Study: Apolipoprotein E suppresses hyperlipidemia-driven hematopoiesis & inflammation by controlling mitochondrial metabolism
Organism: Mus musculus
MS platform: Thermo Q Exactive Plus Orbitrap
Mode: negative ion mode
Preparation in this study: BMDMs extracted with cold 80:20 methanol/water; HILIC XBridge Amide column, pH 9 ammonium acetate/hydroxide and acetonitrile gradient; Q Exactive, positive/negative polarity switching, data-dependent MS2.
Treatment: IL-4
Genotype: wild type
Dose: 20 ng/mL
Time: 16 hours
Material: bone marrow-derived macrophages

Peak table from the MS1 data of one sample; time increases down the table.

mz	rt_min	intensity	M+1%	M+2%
243.5015	4.35	2.4e5	-	-
152.9115	4.35	2.1e5	-	-
171.8856	4.35	1.1e5	-	-
135.9208	4.35	7.9e4	-	-
116.9209	4.35	7.9e4	-	-
142.0875	4.35	6.6e4	-	-
240.9252	4.38	1.1e6	-	-
242.9205	4.38	5.6e5	-	-
62.9853	4.38	5.5e5	-	-
91.0303	4.38	4.0e5	-	-
206.9750	4.38	2.7e5	-	-
150.9213	4.38	1.4e5	-	-
136.0487	4.38	7.6e4	-	-
183.1398	4.41	6.6e4	-	-
62.0014	4.44	5.4e5	-	-
61.9755	4.44	4.3e5	-	-
207.0665	4.44	3.7e5	-	-
449.8215	4.44	2.6e5	-	-
231.9438	4.44	1.9e5	-	-
120.0317	4.44	1.2e5	-	-
61.8881	4.44	1.2e5	-	-
635.7534	4.44	1.1e5	-	-
349.0383	4.44	8.8e4	-	-
124.0406	4.47	1.7e5	-	-
241.2175	4.47	1.2e5	-	-
157.9765	4.47	6.7e4	-	-
61.9379	4.49	4.2e5	-	-
200.9099	4.49	1.8e5	-	-
61.8878	4.49	9.4e4	-	-
164.0721	4.49	8.8e4	-	-
275.1140	4.49	8.1e4	-	-
209.9360	4.52	2.6e5	-	-
82.0302	4.52	1.4e5	-	-
465.7955	4.52	1.1e5	-	-
518.8248	4.52	8.7e4	-	-
161.8849	4.52	7.5e4	-	-
141.0561	4.52	6.3e4	-	-
61.9703	4.55	6.3e5	-	-
225.9995	4.55	5.2e5	-	-
61.9822	4.55	2.8e5	-	-
